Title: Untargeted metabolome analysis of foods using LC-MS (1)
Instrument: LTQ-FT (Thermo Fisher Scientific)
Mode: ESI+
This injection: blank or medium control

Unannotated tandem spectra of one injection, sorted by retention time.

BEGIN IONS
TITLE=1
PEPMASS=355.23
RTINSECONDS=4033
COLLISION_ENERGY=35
201.22 4
225.21 5
255.34 5
313.93 33
331.74 3
336.63 10
337.33 100
END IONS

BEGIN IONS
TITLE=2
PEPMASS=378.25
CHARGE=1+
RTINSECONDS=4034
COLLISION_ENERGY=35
127.00 20
140.99 13
153.21 23
161.42 14
166.82 22
175.05 17
212.80 13
222.98 29
247.13 11
249.26 12
266.20 17
268.34 14
279.21 14
291.28 29
343.25 17
347.01 20
360.24 78
361.22 100
END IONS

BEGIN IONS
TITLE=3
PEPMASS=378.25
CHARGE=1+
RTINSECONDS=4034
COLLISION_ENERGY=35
110.72 21
144.76 21
158.95 17
162.05 12
164.97 14
225.57 11
227.02 23
268.07 10
291.27 19
293.30 13
294.26 15
295.25 20
298.24 17
309.91 18
321.13 11
344.92 14
362.39 71
363.23 100
END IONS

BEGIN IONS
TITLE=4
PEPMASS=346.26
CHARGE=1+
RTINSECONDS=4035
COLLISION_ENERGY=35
129.06 16
197.18 31
207.26 33
211.18 13
248.16 12
250.90 19
253.30 28
269.17 41
275.36 30
279.05 32
293.33 27
296.96 21
298.33 26
310.71 100
315.13 33
327.44 13
328.29 83
329.30 24
END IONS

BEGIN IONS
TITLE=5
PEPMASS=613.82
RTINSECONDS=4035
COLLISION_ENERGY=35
325.54 15
377.42 21
381.25 15
397.45 15
439.36 14
454.03 15
465.25 21
469.61 12
533.73 24
543.23 22
550.29 19
553.61 21
557.62 43
561.04 28
567.61 15
595.26 100
596.03 83
596.87 16
END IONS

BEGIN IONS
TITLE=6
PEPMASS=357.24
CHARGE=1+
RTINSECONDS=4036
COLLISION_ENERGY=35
321.20 14
339.22 100
END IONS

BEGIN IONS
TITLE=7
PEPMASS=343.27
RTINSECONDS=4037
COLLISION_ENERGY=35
209.01 3
240.28 32
325.31 100
END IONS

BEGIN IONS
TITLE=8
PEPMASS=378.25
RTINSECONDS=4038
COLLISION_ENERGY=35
127.26 12
147.06 15
150.96 23
156.95 24
187.15 17
197.00 16
201.33 13
211.08 11
259.32 11
289.04 14
291.21 10
326.55 11
342.84 45
346.14 21
347.27 13
360.45 90
361.11 100
369.79 11
END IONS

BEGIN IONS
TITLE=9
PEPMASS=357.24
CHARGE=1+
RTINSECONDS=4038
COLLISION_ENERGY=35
321.21 6
339.22 100
END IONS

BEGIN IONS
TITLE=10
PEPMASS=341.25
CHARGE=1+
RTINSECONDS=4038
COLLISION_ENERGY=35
240.38 14
307.73 8
325.25 100
END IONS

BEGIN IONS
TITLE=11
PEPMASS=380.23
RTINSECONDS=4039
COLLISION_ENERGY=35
153.23 12
166.94 19
184.97 12
204.89 26
243.22 13
253.44 24
292.69 34
308.35 13
313.26 20
328.99 31
330.57 12
339.42 14
344.54 40
349.45 32
362.04 100
362.85 84
363.47 39
371.50 12
END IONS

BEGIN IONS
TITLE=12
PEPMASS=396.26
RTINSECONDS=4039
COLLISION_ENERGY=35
161.16 7
175.22 8
252.83 4
263.29 7
268.32 3
346.01 4
350.31 4
355.18 7
360.35 3
361.06 5
365.12 4
378.16 100
379.09 19
386.55 5
END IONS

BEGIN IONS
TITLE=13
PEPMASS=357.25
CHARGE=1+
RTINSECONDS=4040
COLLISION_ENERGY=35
321.26 12
339.22 100
END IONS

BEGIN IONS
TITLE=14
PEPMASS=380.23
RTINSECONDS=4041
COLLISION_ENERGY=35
112.23 12
175.08 11
230.86 25
287.13 20
295.35 7
299.53 14
307.17 25
328.90 32
331.45 10
338.81 29
344.50 58
362.02 59
362.74 100
363.36 16
372.04 33
END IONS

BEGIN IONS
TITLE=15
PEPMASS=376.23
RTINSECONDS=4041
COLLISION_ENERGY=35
112.96 29
127.09 15
160.95 51
207.16 12
209.38 33
217.16 62
235.14 14
276.88 15
313.06 20
327.21 100
340.80 63
358.50 82
359.10 25
END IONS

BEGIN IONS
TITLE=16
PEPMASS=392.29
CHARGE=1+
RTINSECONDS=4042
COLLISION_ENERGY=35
112.60 30
123.03 13
148.99 100
150.11 61
166.87 18
191.16 23
209.03 23
260.96 35
261.90 20
279.17 95
290.24 14
293.37 20
304.46 19
325.25 27
339.22 15
351.01 14
356.83 44
383.39 17
END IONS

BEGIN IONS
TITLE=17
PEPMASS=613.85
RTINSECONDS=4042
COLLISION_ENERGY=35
267.23 100
308.74 59
348.14 37
357.21 21
369.58 50
385.36 54
399.63 14
421.68 99
472.27 68
483.77 70
501.63 41
530.12 85
541.49 89
569.16 64
577.76 61
596.03 23
END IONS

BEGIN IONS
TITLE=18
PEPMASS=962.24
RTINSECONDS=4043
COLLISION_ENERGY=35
285.67 11
407.47 87
596.56 42
944.54 100
END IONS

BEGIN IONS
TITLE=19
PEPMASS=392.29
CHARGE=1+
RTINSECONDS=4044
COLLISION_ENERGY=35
127.01 14
130.85 16
149.16 23
150.06 46
151.25 15
154.99 14
166.90 10
183.25 16
194.97 31
217.09 13
259.86 14
279.93 100
343.54 42
357.26 36
361.20 21
374.14 22
375.24 28
377.60 13
END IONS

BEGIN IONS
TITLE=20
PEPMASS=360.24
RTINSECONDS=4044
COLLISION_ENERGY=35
164.91 21
168.63 12
183.08 26
194.77 18
209.38 15
223.11 23
235.12 20
244.12 14
251.32 15
253.26 13
265.15 16
292.95 17
307.33 26
310.71 20
324.80 97
329.13 77
342.39 100
343.27 45
END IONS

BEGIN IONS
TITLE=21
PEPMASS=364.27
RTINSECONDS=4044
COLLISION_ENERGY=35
126.92 22
141.21 15
150.96 19
151.90 14
156.87 16
169.22 11
214.97 10
226.94 26
252.08 10
264.15 23
315.49 11
319.09 8
320.01 8
328.89 16
333.34 13
346.31 100
347.22 11
349.16 8
END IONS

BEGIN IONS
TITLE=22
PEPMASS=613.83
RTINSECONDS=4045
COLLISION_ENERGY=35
282.19 25
337.18 19
357.10 31
360.32 46
381.47 16
454.23 31
469.43 24
501.88 29
510.28 21
514.10 35
519.51 68
531.46 100
555.59 73
569.39 95
571.03 29
580.44 24
595.22 55
END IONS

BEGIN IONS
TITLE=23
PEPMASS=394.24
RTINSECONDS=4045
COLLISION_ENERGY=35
150.00 10
237.21 25
271.30 14
293.82 23
310.91 22
345.02 19
353.20 26
359.08 35
377.30 100
END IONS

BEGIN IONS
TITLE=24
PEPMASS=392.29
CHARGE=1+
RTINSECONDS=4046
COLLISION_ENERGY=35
122.97 13
145.06 20
149.00 31
150.06 31
174.11 12
187.11 15
203.14 12
260.64 34
279.80 33
316.32 12
325.06 15
343.23 63
350.89 12
357.07 17
365.28 11
374.32 100
375.31 41
383.04 22
END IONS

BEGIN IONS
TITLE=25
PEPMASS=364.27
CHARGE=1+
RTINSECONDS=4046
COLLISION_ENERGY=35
119.11 20
151.11 16
161.11 19
164.93 21
195.37 17
201.02 22
209.80 16
259.27 24
263.32 23
279.27 39
282.33 23
315.17 64
319.20 19
320.60 40
328.88 27
346.24 100
347.07 73
354.62 44
END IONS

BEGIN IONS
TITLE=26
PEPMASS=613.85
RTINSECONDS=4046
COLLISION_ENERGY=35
280.29 13
389.38 14
399.23 17
400.87 18
409.47 13
415.03 91
441.32 36
463.97 21
504.76 35
512.14 41
540.41 15
549.84 12
568.27 16
575.06 12
577.90 14
587.91 20
595.38 96
596.31 100
END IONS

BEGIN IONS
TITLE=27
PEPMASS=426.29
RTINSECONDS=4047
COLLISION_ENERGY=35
167.61 26
265.14 31
285.04 8
337.27 22
339.33 9
366.53 14
385.21 23
390.00 53
394.34 22
405.00 19
408.08 86
409.38 65
411.12 31
417.66 100
END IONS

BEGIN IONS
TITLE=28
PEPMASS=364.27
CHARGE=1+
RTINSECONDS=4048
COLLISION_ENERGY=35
168.87 13
171.19 11
181.20 9
188.75 23
207.31 9
213.42 9
223.19 9
229.08 28
281.06 10
293.47 10
295.06 17
297.01 14
322.97 16
328.48 30
342.27 10
346.05 100
346.99 31
353.78 10
END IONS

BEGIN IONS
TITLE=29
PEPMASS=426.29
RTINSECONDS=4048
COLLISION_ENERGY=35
234.18 49
240.35 41
297.70 29
307.09 24
314.23 22
338.44 33
349.50 22
353.50 22
357.26 41
367.36 31
368.07 41
380.52 54
385.05 84
389.40 48
407.34 92
408.30 100
409.51 45
417.38 40
END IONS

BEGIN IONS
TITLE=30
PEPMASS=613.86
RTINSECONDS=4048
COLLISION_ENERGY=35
351.14 13
404.92 16
409.20 28
416.81 18
427.52 4
476.25 33
518.99 9
560.20 15
568.02 6
569.13 20
575.49 17
613.57 100
END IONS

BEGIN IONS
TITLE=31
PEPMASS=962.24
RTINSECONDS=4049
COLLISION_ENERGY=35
443.40 7
577.50 41
688.92 21
841.71 12
898.77 9
925.93 100
962.62 11
END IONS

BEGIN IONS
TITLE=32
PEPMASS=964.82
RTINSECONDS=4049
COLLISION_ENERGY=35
434.31 24
696.48 100
916.36 44
945.92 50
946.58 48
947.36 61
END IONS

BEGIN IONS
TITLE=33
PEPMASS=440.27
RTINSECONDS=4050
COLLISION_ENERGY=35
300.96 12
324.55 11
365.95 100
383.62 21
399.40 20
404.89 11
421.94 49
422.57 85
431.18 19
END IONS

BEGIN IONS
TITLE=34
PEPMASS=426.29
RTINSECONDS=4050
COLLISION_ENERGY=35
171.22 46
214.33 17
240.93 17
305.24 31
365.27 22
368.10 21
371.42 19
372.29 18
377.06 18
382.18 30
384.94 41
390.24 21
406.51 33
407.60 30
408.46 100
409.13 31
420.07 31
426.31 24
END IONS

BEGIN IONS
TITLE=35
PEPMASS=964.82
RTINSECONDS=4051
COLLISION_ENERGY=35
665.77 100
END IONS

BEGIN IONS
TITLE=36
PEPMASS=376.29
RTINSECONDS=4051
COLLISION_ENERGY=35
127.13 10
152.69 16
163.22 8
169.06 10
206.97 9
209.12 30
223.25 11
227.12 16
238.10 18
272.27 9
291.33 11
300.67 10
327.19 47
334.84 16
341.04 100
345.54 15
358.14 14
358.92 42
END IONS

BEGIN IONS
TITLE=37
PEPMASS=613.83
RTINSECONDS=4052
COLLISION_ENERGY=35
225.10 59
337.53 58
399.57 52
464.21 100
567.49 87
569.07 33
595.66 56
604.95 37
END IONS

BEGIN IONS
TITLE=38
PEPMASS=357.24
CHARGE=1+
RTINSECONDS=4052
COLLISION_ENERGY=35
246.91 5
251.36 11
323.32 9
341.24 100
END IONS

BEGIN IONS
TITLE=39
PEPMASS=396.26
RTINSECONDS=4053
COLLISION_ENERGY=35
175.21 19
335.22 100
378.44 40
END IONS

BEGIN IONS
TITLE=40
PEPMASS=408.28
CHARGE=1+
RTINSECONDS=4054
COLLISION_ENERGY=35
141.15 17
155.19 17
197.12 19
241.19 9
243.25 13
285.04 25
286.96 13
289.32 13
296.53 7
322.89 6
340.98 6
348.44 12
363.86 10
366.08 13
373.13 28
390.41 100
391.38 68
396.37 19
END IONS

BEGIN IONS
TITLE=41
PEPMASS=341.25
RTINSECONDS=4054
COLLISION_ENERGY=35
146.99 5
247.25 5
267.36 3
323.37 100
341.35 5
END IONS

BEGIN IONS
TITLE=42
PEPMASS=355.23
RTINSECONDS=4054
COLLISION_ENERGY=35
243.24 7
251.51 3
261.23 3
313.83 16
324.13 3
326.94 5
337.17 100
END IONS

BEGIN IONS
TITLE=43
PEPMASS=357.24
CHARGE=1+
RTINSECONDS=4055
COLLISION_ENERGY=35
203.20 4
251.35 10
309.65 3
310.36 7
313.30 5
323.27 21
335.09 9
340.68 17
341.34 100
342.27 4
END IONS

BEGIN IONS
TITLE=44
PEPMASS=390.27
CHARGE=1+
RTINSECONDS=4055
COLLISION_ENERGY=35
137.20 3
167.23 4
213.23 8
222.08 3
255.06 4
270.71 3
305.06 4
327.11 11
327.79 3
337.38 6
341.19 100
354.25 3
355.24 37
359.03 21
372.62 29
373.29 13
377.95 4
END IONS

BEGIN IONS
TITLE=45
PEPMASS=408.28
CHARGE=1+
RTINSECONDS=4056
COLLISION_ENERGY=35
187.02 18
213.29 8
215.12 11
226.20 14
257.22 33
261.16 23
278.20 16
285.42 8
359.05 15
366.95 16
374.17 5
376.14 6
390.39 83
391.12 100
END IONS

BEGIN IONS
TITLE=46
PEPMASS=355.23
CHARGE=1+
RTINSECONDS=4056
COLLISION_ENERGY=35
173.22 3
261.07 5
295.20 4
313.37 5
313.97 21
331.61 5
337.25 100
END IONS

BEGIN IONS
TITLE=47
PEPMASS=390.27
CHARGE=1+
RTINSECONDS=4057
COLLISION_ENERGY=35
177.21 6
207.17 7
224.97 10
235.22 5
273.59 5
309.15 10
317.82 6
323.05 6
328.61 10
337.30 15
341.24 100
349.15 7
352.74 15
354.33 12
355.27 78
359.06 27
372.87 92
381.43 6
END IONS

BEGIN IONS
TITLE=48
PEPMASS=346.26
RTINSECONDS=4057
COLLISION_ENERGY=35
132.93 21
148.97 19
155.27 18
175.39 36
209.19 44
211.04 33
217.47 18
220.56 28
250.28 40
267.31 18
268.25 31
275.18 23
303.06 30
310.29 58
310.96 33
318.90 19
328.15 100
337.64 29
END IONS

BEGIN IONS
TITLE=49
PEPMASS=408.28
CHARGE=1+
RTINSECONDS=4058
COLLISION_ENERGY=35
135.14 9
137.01 9
169.04 23
197.13 10
218.96 17
246.56 15
270.11 8
279.32 26
284.96 28
325.11 7
355.18 9
367.34 13
373.12 8
390.28 100
391.36 73
END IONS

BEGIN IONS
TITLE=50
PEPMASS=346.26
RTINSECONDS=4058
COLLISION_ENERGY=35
88.40 68
122.86 14
182.87 53
204.93 16
207.26 12
223.26 38
235.28 40
253.23 71
275.03 47
283.30 85
297.14 54
300.84 29
305.03 33
310.52 25
311.15 82
315.03 100
327.75 91
329.07 38
END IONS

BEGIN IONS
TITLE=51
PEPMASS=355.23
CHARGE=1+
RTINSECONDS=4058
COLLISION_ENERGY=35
309.11 5
313.95 41
319.15 4
331.24 4
337.30 100
END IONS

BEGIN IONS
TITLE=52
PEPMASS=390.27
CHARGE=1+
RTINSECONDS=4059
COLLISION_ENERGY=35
162.96 7
167.69 6
175.09 6
209.23 10
211.06 8
221.10 10
229.06 6
315.49 12
327.35 20
341.10 100
341.73 13
349.51 7
352.41 6
354.42 47
355.25 83
358.92 19
372.05 34
372.96 51
END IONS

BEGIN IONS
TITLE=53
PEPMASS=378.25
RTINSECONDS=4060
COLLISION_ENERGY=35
113.02 14
137.05 11
139.10 13
145.01 38
163.08 18
169.02 12
171.14 21
216.79 19
233.38 11
254.13 13
289.03 62
291.18 12
325.41 11
341.97 27
343.10 73
357.12 13
360.43 94
361.19 100
END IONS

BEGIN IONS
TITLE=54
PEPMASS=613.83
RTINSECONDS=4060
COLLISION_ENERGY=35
281.30 17
331.41 56
367.11 25
384.23 18
400.23 29
401.58 12
427.35 26
506.35 71
512.86 36
555.41 100
569.55 36
572.76 13
577.26 62
578.31 36
586.68 34
595.60 77
596.68 24
599.07 16
END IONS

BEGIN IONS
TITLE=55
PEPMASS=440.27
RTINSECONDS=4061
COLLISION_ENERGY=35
151.22 12
179.16 12
211.17 19
277.38 11
353.48 37
363.48 20
373.38 11
380.36 24
387.31 10
393.48 17
402.07 13
404.70 69
405.35 13
411.27 10
421.62 100
422.52 45
423.39 21
431.88 24
END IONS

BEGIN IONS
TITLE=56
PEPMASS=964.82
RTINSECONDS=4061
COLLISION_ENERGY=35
375.66 20
522.45 34
574.10 12
768.47 42
793.88 53
822.49 44
826.16 52
858.47 31
864.78 39
927.68 12
947.08 35
948.96 100
END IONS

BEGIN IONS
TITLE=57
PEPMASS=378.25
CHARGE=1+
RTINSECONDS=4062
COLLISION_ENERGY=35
139.22 13
141.91 11
144.85 12
151.26 14
153.22 12
161.20 13
193.02 14
196.13 15
216.58 12
253.29 10
295.20 18
300.26 14
321.25 11
330.37 10
342.83 89
347.10 16
360.31 81
361.12 100
END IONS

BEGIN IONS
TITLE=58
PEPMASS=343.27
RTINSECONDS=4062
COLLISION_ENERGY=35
307.20 4
325.24 100
END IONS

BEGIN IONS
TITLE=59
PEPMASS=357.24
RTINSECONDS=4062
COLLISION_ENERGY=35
189.17 4
311.29 7
315.57 5
339.32 100
341.23 5
END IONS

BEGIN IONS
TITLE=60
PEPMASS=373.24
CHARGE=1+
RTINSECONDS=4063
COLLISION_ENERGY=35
125.32 4
138.80 5
145.30 12
149.32 6
161.28 13
195.11 5
273.51 5
279.26 34
281.25 13
288.02 13
319.29 9
329.25 3
337.70 15
350.84 9
355.24 100
356.03 6
361.31 4
373.52 22
END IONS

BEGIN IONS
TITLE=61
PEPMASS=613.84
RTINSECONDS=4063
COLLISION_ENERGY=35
423.66 95
501.16 42
529.81 98
553.28 100
565.67 54
591.10 70
594.78 67
595.39 82
END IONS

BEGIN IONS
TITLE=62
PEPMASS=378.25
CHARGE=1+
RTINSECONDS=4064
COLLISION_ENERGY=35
126.98 10
137.48 10
143.77 7
189.24 9
197.13 11
216.03 27
227.12 20
248.15 8
273.31 24
288.74 16
291.21 7
309.15 9
325.41 7
336.81 7
341.38 9
342.80 73
360.30 46
361.17 100
END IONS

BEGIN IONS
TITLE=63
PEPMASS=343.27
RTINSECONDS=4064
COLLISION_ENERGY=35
307.26 4
325.27 100
END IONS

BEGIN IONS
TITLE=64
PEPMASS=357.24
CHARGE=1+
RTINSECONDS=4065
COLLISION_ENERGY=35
227.09 4
321.05 3
339.29 100
END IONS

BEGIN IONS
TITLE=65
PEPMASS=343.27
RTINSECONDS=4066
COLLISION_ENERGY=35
255.17 5
325.25 100
END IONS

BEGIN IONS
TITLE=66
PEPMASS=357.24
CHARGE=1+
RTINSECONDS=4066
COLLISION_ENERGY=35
321.20 7
339.21 100
340.63 5
END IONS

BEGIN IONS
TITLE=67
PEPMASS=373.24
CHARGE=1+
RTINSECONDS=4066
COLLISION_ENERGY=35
157.06 7
168.27 6
173.17 6
200.86 7
227.17 10
254.92 7
265.26 17
273.09 5
278.99 16
281.37 14
285.18 5
291.16 7
328.99 19
337.25 10
338.00 10
344.59 6
355.29 100
368.13 8
END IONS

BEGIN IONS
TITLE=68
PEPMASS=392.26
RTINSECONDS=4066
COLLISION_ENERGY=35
131.06 13
148.93 100
149.98 38
166.64 48
179.12 16
260.57 31
261.69 17
278.86 22
279.88 85
292.42 29
332.84 12
334.73 23
342.82 16
343.43 30
356.89 19
361.08 16
374.08 27
375.15 35
END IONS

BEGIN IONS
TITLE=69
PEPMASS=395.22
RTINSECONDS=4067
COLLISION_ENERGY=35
206.85 3
284.67 3
377.31 100
378.13 7
END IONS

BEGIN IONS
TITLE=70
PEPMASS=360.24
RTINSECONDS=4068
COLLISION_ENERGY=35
193.24 13
211.04 13
218.22 23
223.16 14
248.99 26
251.13 18
271.32 54
275.23 32
285.24 16
289.19 54
297.06 17
311.07 43
325.01 92
328.35 13
328.97 27
341.41 20
342.11 100
342.92 61
END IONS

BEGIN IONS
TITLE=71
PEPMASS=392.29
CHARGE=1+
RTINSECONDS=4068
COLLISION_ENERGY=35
148.87 28
150.14 21
151.17 9
162.88 7
167.22 11
167.90 11
175.16 13
193.33 37
217.16 20
262.05 24
279.62 100
333.35 12
339.03 17
342.84 21
343.49 13
351.08 8
356.93 9
374.16 40
END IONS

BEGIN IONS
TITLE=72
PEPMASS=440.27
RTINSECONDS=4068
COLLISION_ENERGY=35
129.11 12
277.42 11
279.39 9
295.23 13
309.16 15
351.28 25
382.14 16
391.21 7
405.18 22
422.21 100
422.82 6
423.45 33
END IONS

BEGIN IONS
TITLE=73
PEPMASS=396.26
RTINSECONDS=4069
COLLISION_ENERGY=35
235.12 45
293.30 25
308.34 29
337.71 62
343.19 40
378.35 93
379.49 100
END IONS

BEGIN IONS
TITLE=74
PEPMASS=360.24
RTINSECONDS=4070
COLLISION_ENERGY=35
191.07 6
204.16 7
205.14 8
211.22 6
231.27 6
265.36 6
271.15 10
289.43 8
296.89 8
300.07 10
310.34 6
311.10 13
316.14 8
324.95 26
329.23 11
340.71 6
342.20 100
343.02 46
END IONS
